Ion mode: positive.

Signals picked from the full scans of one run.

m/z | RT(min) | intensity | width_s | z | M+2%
111.984 | 4.73 | 1.6e1 | 4 | - | -
100.511 | 4.73 | 1.1e1 | 12 | - | -
735.910 | 4.74 | 5.1e0 | 3 | - | -
655.187 | 4.74 | 3.5e1 | 4 | - | -
143.965 | 4.74 | 7.1e0 | 3 | - | -
182.980 | 4.76 | 1.7e1 | 7 | - | -
102.090 | 4.78 | 2.1e1 | 4 | - | -
110.022 | 4.78 | 1.8e1 | 12 | - | -
171.996 | 4.78 | 8.8e0 | 3 | - | -
156.987 | 4.79 | 6.1e0 | 4 | - | -
128.954 | 4.79 | 3.9e1 | 11 | - | -
155.001 | 4.79 | 3.5e1 | 10 | - | -
186.959 | 4.80 | 3.4e1 | 9 | - | -
145.967 | 4.81 | 8.0e0 | 5 | - | -
158.007 | 4.82 | 1.8e1 | 5 | - | -
112.017 | 4.83 | 1.6e1 | 10 | - | -
854.128 | 4.84 | 3.7e1 | 4 | - | -
139.991 | 4.84 | 1.1e1 | 3 | - | -
800.188 | 4.85 | 2.9e1 | 3 | - | -
857.143 | 4.85 | 2.3e1 | 3 | - | -
429.086 | 4.85 | 2.1e1 | 3 | - | -
102.012 | 4.85 | 7.7e0 | 11 | - | -
833.219 | 4.85 | 2.3e1 | 3 | - | -
142.972 | 4.85 | 8.7e0 | 4 | - | -
849.209 | 4.85 | 7.1e0 | 3 | - | -
809.160 | 4.86 | 2.5e1 | 4 | - | -
785.187 | 4.86 | 1.5e1 | 3 | - | -
413.071 | 4.87 | 3.3e1 | 3 | - | -
772.606 | 4.87 | 2.8e1 | 4 | - | -
624.278 | 4.87 | 2.2e1 | 5 | - | -
1597.323 | 4.87 | 2.1e1 | 3 | - | -
787.195 | 4.87 | 8.1e0 | 10 | - | -
860.121 | 4.87 | 8.1e0 | 4 | - | -
793.213 | 4.88 | 3.8e1 | 3 | - | -
648.093 | 4.88 | 2.9e1 | 3 | - | -
774.825 | 4.88 | 1.8e1 | 3 | - | -
649.093 | 4.89 | 2.5e1 | 4 | - | -
182.987 | 4.89 | 1.7e1 | 4 | - | -
509.126 | 4.91 | 3.1e1 | 3 | - | -
115.967 | 4.91 | 1.4e1 | 3 | - | -
130.013 | 4.91 | 5.1e0 | 4 | - | -
102.094 | 4.92 | 1.9e1 | 9 | - | -
143.960 | 4.92 | 9.1e0 | 8 | - | -
130.971 | 4.94 | 3.2e1 | 10 | - | -
115.970 | 4.94 | 1.3e1 | 6 | - | -
114.971 | 4.94 | 1.0e1 | 14 | - | -
495.144 | 4.96 | 1.4e1 | 4 | - | -
373.129 | 4.96 | 7.1e0 | 6 | - | -
155.005 | 4.96 | 3.4e1 | 8 | - | -
100.508 | 4.96 | 1.4e1 | 5 | - | -
251.192 | 4.96 | 1.4e1 | 4 | - | -
139.970 | 4.96 | 1.1e1 | 4 | - | -
596.175 | 4.97 | 1.1e1 | 4 | - | -
111.976 | 4.99 | 1.8e1 | 5 | - | -
159.974 | 4.99 | 6.6e0 | 3 | - | -
158.008 | 5.01 | 1.6e1 | 5 | - | -
594.275 | 5.01 | 2.7e1 | 6 | - | -
111.522 | 5.01 | 6.2e0 | 3 | - | -
171.994 | 5.02 | 9.1e0 | 8 | - | -
569.323 | 5.04 | 3.4e1 | 4 | - | -
158.004 | 5.04 | 1.8e1 | 8 | - | -
100.512 | 5.04 | 1.2e1 | 7 | - | -
143.963 | 5.04 | 1.1e1 | 3 | - | -
655.196 | 5.05 | 2.3e1 | 4 | 1 | -
331.091 | 5.05 | 1.7e1 | 4 | - | -
307.115 | 5.12 | 1.4e1 | 4 | - | -
177.059 | 5.12 | 1.3e1 | 4 | - | -
115.966 | 5.12 | 1.2e1 | 5 | - | -
111.524 | 5.12 | 6.1e0 | 4 | - | -
317.034 | 5.12 | 4.1e1 | 3 | - | -
595.172 | 5.12 | 2.4e1 | 4 | - | -
112.016 | 5.12 | 2.1e1 | 10 | - | -
570.195 | 5.12 | 1.3e1 | 3 | - | -
155.000 | 5.13 | 2.9e1 | 5 | - | -
102.012 | 5.13 | 6.1e0 | 7 | - | -
114.073 | 5.13 | 5.1e0 | 9 | - | -
128.951 | 5.14 | 3.0e1 | 4 | - | -
191.149 | 5.14 | 9.1e0 | 3 | - | -
158.007 | 5.15 | 2.0e1 | 9 | - | -
156.968 | 5.15 | 9.1e0 | 4 | - | -
130.968 | 5.17 | 3.7e1 | 20 | - | -
142.968 | 5.17 | 1.1e1 | 11 | - | -
100.511 | 5.18 | 1.2e1 | 7 | - | -
137.980 | 5.18 | 7.8e0 | 6 | - | -
159.966 | 5.18 | 5.1e0 | 3 | - | -
201.013 | 5.19 | 2.1e1 | 9 | - | -
143.047 | 5.21 | 5.1e0 | 4 | - | -
182.979 | 5.22 | 1.4e1 | 3 | - | -
155.003 | 5.23 | 3.4e1 | 8 | - | -
112.019 | 5.23 | 1.5e1 | 5 | - | -
401.169 | 5.24 | 2.1e1 | 4 | - | -
110.022 | 5.24 | 1.5e1 | 5 | - | -
112.519 | 5.24 | 5.1e0 | 8 | - | -
128.956 | 5.26 | 3.4e1 | 5 | - | -
878.202 | 5.27 | 6.6e0 | 2 | - | -
830.199 | 5.28 | 2.3e1 | 5 | - | -
102.020 | 5.28 | 1.5e1 | 3 | - | -
452.021 | 5.28 | 9.1e0 | 6 | - | -
930.121 | 5.28 | 5.8e0 | 5 | - | -
713.253 | 5.29 | 1.2e1 | 3 | - | -
876.127 | 5.29 | 6.1e0 | 5 | - | -
1040.197 | 5.29 | 3.4e1 | 4 | - | -
128.952 | 5.30 | 3.4e1 | 3 | - | -
509.139 | 5.30 | 1.8e1 | 3 | - | -
829.191 | 5.32 | 3.4e1 | 4 | - | -
140.956 | 5.32 | 5.1e0 | 10 | - | -
128.955 | 5.36 | 4.1e1 | 4 | - | -
156.968 | 5.36 | 1.1e1 | 3 | - | -
186.960 | 5.38 | 2.9e1 | 6 | - | -
185.118 | 5.38 | 6.1e0 | 3 | - | -
112.015 | 5.39 | 2.5e1 | 4 | - | -
520.242 | 5.40 | 1.8e1 | 4 | - | -
201.016 | 5.40 | 1.5e1 | 3 | - | -
139.962 | 5.41 | 9.5e0 | 5 | - | -
241.889 | 5.43 | 1.3e1 | 2 | - | -
130.970 | 5.44 | 4.6e1 | 17 | - | -
112.018 | 5.44 | 2.1e1 | 7 | - | -
107.072 | 5.44 | 5.1e0 | 8 | - | -
155.006 | 5.45 | 2.5e1 | 5 | - | -
182.987 | 5.46 | 2.1e1 | 8 | - | -
169.982 | 5.46 | 1.2e1 | 3 | - | -
112.957 | 5.46 | 9.1e0 | 8 | - | -
145.932 | 5.46 | 9.1e0 | 4 | - | -
185.984 | 5.48 | 1.3e1 | 4 | - | -
130.007 | 5.49 | 7.1e0 | 3 | - | -
186.961 | 5.50 | 3.0e1 | 8 | - | -
744.223 | 5.50 | 2.8e1 | 4 | - | -
102.092 | 5.50 | 2.4e1 | 14 | - | -
115.964 | 5.50 | 1.3e1 | 6 | - | -
509.139 | 5.50 | 1.1e1 | 4 | - | -
155.000 | 5.51 | 3.2e1 | 9 | - | -
546.056 | 5.51 | 8.1e0 | 4 | - | -
111.521 | 5.51 | 7.1e0 | 4 | - | -
746.207 | 5.52 | 3.1e1 | 4 | - | -
114.969 | 5.52 | 1.2e1 | 4 | - | -
756.273 | 5.53 | 1.0e1 | 3 | - | -
736.236 | 5.54 | 1.4e1 | 4 | - | -
715.200 | 5.55 | 1.9e1 | 5 | - | -
802.223 | 5.56 | 1.0e1 | 4 | - | -
128.954 | 5.56 | 4.3e1 | 24 | - | -
557.175 | 5.56 | 2.8e1 | 3 | - | -
142.964 | 5.56 | 1.1e1 | 7 | - | -
574.150 | 5.56 | 7.1e0 | 3 | - | -
592.208 | 5.57 | 1.6e1 | 4 | - | -
595.295 | 5.58 | 2.4e1 | 3 | - | -
666.217 | 5.58 | 1.7e1 | 3 | - | -
145.934 | 5.60 | 1.5e1 | 4 | - | -
102.015 | 5.60 | 6.1e0 | 5 | - | -
156.971 | 5.61 | 1.2e1 | 6 | - | -
201.013 | 5.62 | 1.9e1 | 3 | - | -
100.510 | 5.62 | 1.8e1 | 34 | - | -
171.145 | 5.62 | 5.1e0 | 6 | - | -
110.019 | 5.62 | 1.9e1 | 26 | - | -
258.885 | 5.63 | 6.1e0 | 6 | - | -
599.308 | 5.65 | 1.7e1 | 3 | - | -
519.235 | 5.66 | 9.0e0 | 5 | - | -
112.017 | 5.67 | 2.7e1 | 21 | - | -
117.940 | 5.68 | 8.6e0 | 5 | - | -
659.172 | 5.70 | 3.3e1 | 3 | - | -
568.158 | 5.70 | 1.6e1 | 4 | - | -
149.957 | 5.70 | 6.4e0 | 6 | - | -
171.997 | 5.71 | 1.1e1 | 3 | - | -
182.984 | 5.72 | 2.1e1 | 3 | - | -
169.981 | 5.72 | 9.3e0 | 13 | - | -
692.204 | 5.73 | 1.4e1 | 4 | - | -
112.967 | 5.73 | 1.1e1 | 6 | - | -
111.522 | 5.75 | 7.1e0 | 2 | - | -
165.988 | 5.75 | 5.1e0 | 4 | - | -
112.519 | 5.76 | 5.1e0 | 4 | - | -
158.006 | 5.77 | 1.8e1 | 16 | - | -
331.086 | 5.78 | 4.5e1 | 4 | - | -
111.518 | 5.80 | 7.4e0 | 2 | - | -
309.229 | 5.81 | 1.0e1 | 8 | - | -
754.253 | 5.83 | 1.5e1 | 3 | - | -
159.970 | 5.83 | 1.2e1 | 5 | - | -
143.962 | 5.83 | 1.2e1 | 5 | - | -
111.982 | 5.84 | 1.9e1 | 11 | - | -
185.989 | 5.85 | 1.7e1 | 8 | - | -
236.167 | 5.85 | 6.1e0 | 8 | - | -
102.093 | 5.86 | 2.5e1 | 37 | - | -
140.991 | 5.86 | 7.1e0 | 2 | - | -
169.984 | 5.87 | 9.1e0 | 5 | - | -
156.965 | 5.87 | 6.8e0 | 5 | - | -
775.208 | 5.89 | 1.5e1 | 4 | - | -
128.952 | 5.90 | 3.9e1 | 7 | - | -
358.145 | 5.92 | 3.1e1 | 3 | - | -
182.993 | 5.92 | 1.1e1 | 4 | - | -
236.945 | 5.92 | 8.1e0 | 8 | - | -
201.015 | 5.94 | 2.7e1 | 8 | - | -
113.020 | 5.94 | 6.4e0 | 5 | - | -
112.517 | 5.94 | 6.1e0 | 6 | - | -
115.968 | 5.95 | 1.6e1 | 6 | - | -
100.013 | 5.97 | 7.1e0 | 13 | - | -
139.961 | 5.99 | 8.1e0 | 5 | - | -
111.521 | 6.00 | 8.1e0 | 7 | - | -
171.994 | 6.01 | 1.1e1 | 8 | - | -
159.967 | 6.02 | 1.2e1 | 8 | - | -
156.966 | 6.02 | 8.1e0 | 5 | - | -
186.962 | 6.04 | 3.8e1 | 4 | - | -
139.991 | 6.04 | 1.0e1 | 3 | - | -
201.005 | 6.05 | 2.4e1 | 3 | - | -
182.984 | 6.06 | 2.1e1 | 5 | - | -
115.965 | 6.06 | 1.5e1 | 5 | - | -
149.953 | 6.06 | 8.1e0 | 8 | - | -
776.198 | 6.06 | 8.1e0 | 5 | - | -
159.973 | 6.07 | 1.3e1 | 4 | - | -
660.198 | 6.08 | 1.8e1 | 4 | - | -
331.084 | 6.09 | 1.6e1 | 5 | - | -
155.005 | 6.10 | 3.1e1 | 4 | - | -
111.986 | 6.11 | 2.3e1 | 3 | - | -
113.019 | 6.12 | 5.1e0 | 6 | - | -
690.211 | 6.13 | 3.2e1 | 6 | - | -
158.003 | 6.13 | 2.3e1 | 9 | - | -
169.981 | 6.15 | 1.0e1 | 5 | - | -
159.973 | 6.16 | 1.4e1 | 7 | - | -
186.963 | 6.17 | 3.6e1 | 5 | - | -
130.011 | 6.17 | 1.2e1 | 4 | - | -
177.060 | 6.17 | 7.1e0 | 10 | - | -
184.988 | 6.18 | 1.0e1 | 7 | - | -
176.971 | 6.18 | 5.3e0 | 6 | - | -
110.019 | 6.20 | 2.0e1 | 16 | - | -
153.008 | 6.20 | 5.1e0 | 4 | - | -
155.002 | 6.22 | 3.3e1 | 8 | - | -
102.022 | 6.22 | 9.1e0 | 4 | - | -
112.015 | 6.22 | 2.3e1 | 8 | - | -
115.969 | 6.22 | 1.6e1 | 7 | - | -
139.962 | 6.22 | 8.6e0 | 6 | - | -
558.163 | 6.23 | 1.4e1 | 4 | - | -
112.959 | 6.23 | 1.1e1 | 6 | - | -
201.009 | 6.25 | 2.4e1 | 5 | - | -
140.958 | 6.25 | 8.1e0 | 4 | - | -
102.094 | 6.27 | 2.3e1 | 11 | - | -
140.993 | 6.27 | 5.1e0 | 4 | - | -
111.519 | 6.28 | 1.2e1 | 6 | - | -
130.018 | 6.30 | 6.1e0 | 3 | - | -
159.969 | 6.31 | 8.9e0 | 8 | - | -
102.014 | 6.32 | 8.1e0 | 6 | - | -
115.968 | 6.33 | 2.0e1 | 15 | - | -
236.944 | 6.33 | 7.1e0 | 6 | - | -
112.520 | 6.33 | 7.1e0 | 10 | - | -
110.020 | 6.34 | 1.7e1 | 6 | - | -
130.010 | 6.34 | 1.2e1 | 4 | - | -
111.987 | 6.35 | 1.6e1 | 8 | - | -
478.150 | 6.35 | 9.1e0 | 4 | - | -
145.929 | 6.35 | 7.1e0 | 5 | - | -
112.019 | 6.36 | 2.6e1 | 6 | - | -
171.996 | 6.36 | 8.1e0 | 8 | - | -
156.972 | 6.37 | 1.2e1 | 4 | - | -
110.521 | 6.37 | 5.1e0 | 4 | - | -
171.159 | 6.39 | 7.1e0 | 4 | - | -
778.227 | 6.40 | 2.7e1 | 4 | - | -
124.958 | 6.43 | 6.1e0 | 4 | - | -
185.982 | 6.44 | 1.1e1 | 4 | - | -
169.984 | 6.45 | 1.5e1 | 5 | - | -
184.987 | 6.45 | 1.2e1 | 3 | - | -
111.519 | 6.45 | 9.1e0 | 14 | - | -
176.978 | 6.45 | 5.1e0 | 4 | - | -
730.217 | 6.47 | 1.1e1 | 5 | - | -
102.092 | 6.48 | 2.2e1 | 20 | - | -
143.960 | 6.48 | 1.7e1 | 3 | - | -
130.011 | 6.49 | 1.0e1 | 4 | - | -
186.962 | 6.49 | 3.4e1 | 10 | - | -
112.019 | 6.49 | 3.2e1 | 14 | - | -
110.019 | 6.49 | 2.6e1 | 27 | - | -
149.954 | 6.50 | 6.1e0 | 5 | - | -
155.002 | 6.52 | 3.5e1 | 5 | - | -
201.011 | 6.52 | 2.8e1 | 7 | - | -
115.965 | 6.53 | 1.8e1 | 6 | - | -
110.523 | 6.54 | 6.1e0 | 4 | - | -
140.997 | 6.55 | 1.1e1 | 4 | - | -
171.154 | 6.58 | 5.1e0 | 3 | - | -
182.986 | 6.60 | 2.6e1 | 5 | - | -
112.957 | 6.61 | 9.8e0 | 7 | - | -
114.071 | 6.62 | 6.1e0 | 4 | - | -
550.289 | 6.62 | 6.1e0 | 4 | - | -
142.967 | 6.63 | 1.9e1 | 10 | - | -
171.999 | 6.63 | 1.0e1 | 4 | - | -
113.016 | 6.63 | 9.2e0 | 3 | - | -
114.973 | 6.64 | 1.3e1 | 3 | - | -
271.212 | 6.64 | 9.1e0 | 4 | - | -
117.964 | 6.64 | 7.2e0 | 7 | - | -
201.011 | 6.65 | 2.1e1 | 4 | - | -
130.007 | 6.65 | 1.0e1 | 11 | - | -
143.970 | 6.66 | 1.2e1 | 5 | - | -
236.939 | 6.66 | 9.8e0 | 6 | - | -
128.950 | 6.66 | 3.8e1 | 6 | - | -
186.957 | 6.66 | 3.5e1 | 4 | - | -
100.510 | 6.66 | 2.0e1 | 10 | - | -
186.961 | 6.67 | 4.2e1 | 16 | - | -
114.977 | 6.67 | 1.4e1 | 3 | - | -
153.010 | 6.67 | 5.1e0 | 4 | - | -
112.016 | 6.68 | 3.2e1 | 5 | - | -
139.989 | 6.68 | 1.2e1 | 4 | - | -
111.987 | 6.69 | 1.6e1 | 6 | - | -
169.981 | 6.69 | 1.4e1 | 4 | - | -
102.036 | 6.71 | 6.1e0 | 6 | - | -
139.964 | 6.72 | 8.6e0 | 4 | - | -
101.509 | 6.73 | 6.1e0 | 3 | - | -
117.939 | 6.75 | 7.9e0 | 7 | - | -
102.096 | 6.77 | 2.2e1 | 5 | - | -
139.985 | 6.77 | 1.8e1 | 7 | - | -
114.983 | 6.77 | 5.1e0 | 4 | - | -
241.894 | 6.77 | 1.4e1 | 6 | - | -
115.968 | 6.79 | 2.0e1 | 11 | - | -
126.974 | 6.79 | 5.1e0 | 7 | - | -
236.943 | 6.80 | 8.1e0 | 6 | - | -
195.921 | 6.80 | 5.1e0 | 5 | - | -
100.014 | 6.81 | 7.1e0 | 4 | - | -
145.935 | 6.82 | 1.0e1 | 5 | - | -
137.995 | 6.82 | 8.1e0 | 4 | - | -
1464.080 | 6.82 | 6.1e0 | 3 | - | -
171.993 | 6.82 | 1.0e1 | 3 | - | -
111.521 | 6.85 | 1.3e1 | 4 | - | -
169.983 | 6.86 | 1.4e1 | 8 | - | -
142.962 | 6.90 | 1.0e1 | 7 | - | -
171.988 | 6.91 | 7.1e0 | 4 | - | -
112.518 | 6.91 | 7.1e0 | 3 | - | -
102.012 | 6.92 | 6.9e0 | 6 | - | -
102.039 | 6.93 | 5.1e0 | 7 | - | -
111.981 | 6.95 | 1.5e1 | 7 | - | -
114.975 | 6.95 | 1.4e1 | 7 | - | -
241.884 | 6.95 | 1.3e1 | 4 | - | -
145.930 | 6.96 | 1.1e1 | 6 | - | -
139.995 | 6.97 | 1.4e1 | 8 | - | -
130.011 | 6.97 | 8.2e0 | 6 | - | -
110.020 | 6.98 | 2.2e1 | 6 | - | -
158.005 | 6.98 | 2.2e1 | 6 | - | -
599.319 | 6.99 | 2.5e1 | 5 | - | -
100.509 | 6.99 | 2.1e1 | 10 | - | -
258.892 | 7.00 | 1.1e1 | 4 | - | -
139.963 | 7.00 | 9.1e0 | 4 | - | -
169.978 | 7.01 | 1.2e1 | 3 | - | -
117.937 | 7.02 | 8.1e0 | 5 | - | -
114.075 | 7.04 | 7.1e0 | 3 | - | -
158.008 | 7.05 | 1.9e1 | 3 | - | -
241.893 | 7.05 | 1.3e1 | 5 | - | -
429.997 | 7.07 | 2.2e1 | 4 | - | -
143.962 | 7.07 | 1.2e1 | 9 | - | -
185.988 | 7.09 | 2.4e1 | 15 | - | -
142.969 | 7.09 | 1.5e1 | 9 | - | -
111.982 | 7.10 | 1.5e1 | 3 | - | -
201.012 | 7.11 | 3.4e1 | 5 | - | -
283.123 | 7.14 | 7.1e0 | 4 | - | -
505.358 | 7.15 | 1.8e1 | 4 | - | -
362.142 | 7.15 | 1.5e1 | 4 | - | -
135.121 | 7.15 | 1.1e1 | 7 | - | -
107.084 | 7.15 | 1.1e1 | 4 | - | -
102.016 | 7.15 | 9.1e0 | 8 | - | -
374.296 | 7.15 | 3.6e1 | 4 | - | -
692.332 | 7.15 | 8.1e0 | 4 | - | -
365.146 | 7.16 | 4.6e1 | 6 | - | -
387.151 | 7.16 | 1.9e1 | 4 | - | -
715.381 | 7.16 | 1.6e1 | 4 | - | -
235.173 | 7.17 | 2.6e1 | 4 | - | -
177.127 | 7.17 | 2.5e1 | 5 | - | -
679.444 | 7.17 | 1.5e1 | 2 | - | -
163.043 | 7.17 | 1.4e1 | 4 | - | -
133.105 | 7.17 | 1.3e1 | 5 | - | -
130.006 | 7.17 | 7.1e0 | 5 | - | -
558.192 | 7.19 | 8.1e0 | 3 | - | -
112.518 | 7.20 | 7.1e0 | 10 | - | -
557.170 | 7.20 | 1.8e1 | 4 | - | -
497.149 | 7.21 | 3.1e1 | 6 | - | -
112.965 | 7.26 | 1.3e1 | 4 | - | -
184.994 | 7.26 | 1.1e1 | 4 | - | -
107.071 | 7.26 | 9.5e0 | 4 | - | -
143.959 | 7.26 | 1.5e1 | 5 | - | -
110.020 | 7.27 | 2.8e1 | 13 | - | -
659.135 | 7.28 | 8.1e0 | 5 | - | -
112.521 | 7.29 | 5.1e0 | 6 | - | -
258.897 | 7.30 | 7.1e0 | 5 | - | -
100.508 | 7.31 | 2.0e1 | 13 | - | -
143.964 | 7.31 | 1.5e1 | 8 | - | -
155.003 | 7.31 | 3.9e1 | 7 | - | -
182.987 | 7.31 | 3.1e1 | 6 | - | -
114.975 | 7.31 | 1.4e1 | 3 | - | -
102.091 | 7.32 | 2.3e1 | 22 | - | -
201.015 | 7.33 | 3.2e1 | 9 | - | -
275.898 | 7.34 | 9.6e0 | 3 | - | -
156.011 | 7.34 | 6.1e0 | 5 | - | -
110.020 | 7.36 | 2.2e1 | 7 | - | -
115.969 | 7.37 | 2.4e1 | 8 | - | -
226.182 | 7.37 | 1.1e1 | 5 | - | -
100.511 | 7.38 | 2.2e1 | 25 | - | -
149.952 | 7.38 | 5.1e0 | 3 | - | -
473.144 | 7.40 | 9.0e0 | 6 | - | -
142.967 | 7.41 | 1.2e1 | 8 | - | -
201.016 | 7.42 | 3.3e1 | 3 | - | -
182.980 | 7.42 | 2.9e1 | 3 | - | -
117.965 | 7.42 | 1.3e1 | 4 | - | -
127.043 | 7.42 | 5.3e0 | 5 | - | -
115.966 | 7.43 | 1.6e1 | 6 | - | -
111.519 | 7.44 | 1.3e1 | 11 | - | -
158.008 | 7.45 | 1.7e1 | 4 | - | -
159.973 | 7.45 | 1.3e1 | 10 | - | -
130.009 | 7.45 | 1.1e1 | 8 | - | -
140.993 | 7.46 | 7.1e0 | 5 | - | -
102.011 | 7.48 | 7.7e0 | 5 | - | -
155.003 | 7.48 | 4.3e1 | 13 | - | -
182.989 | 7.48 | 2.3e1 | 4 | - | -
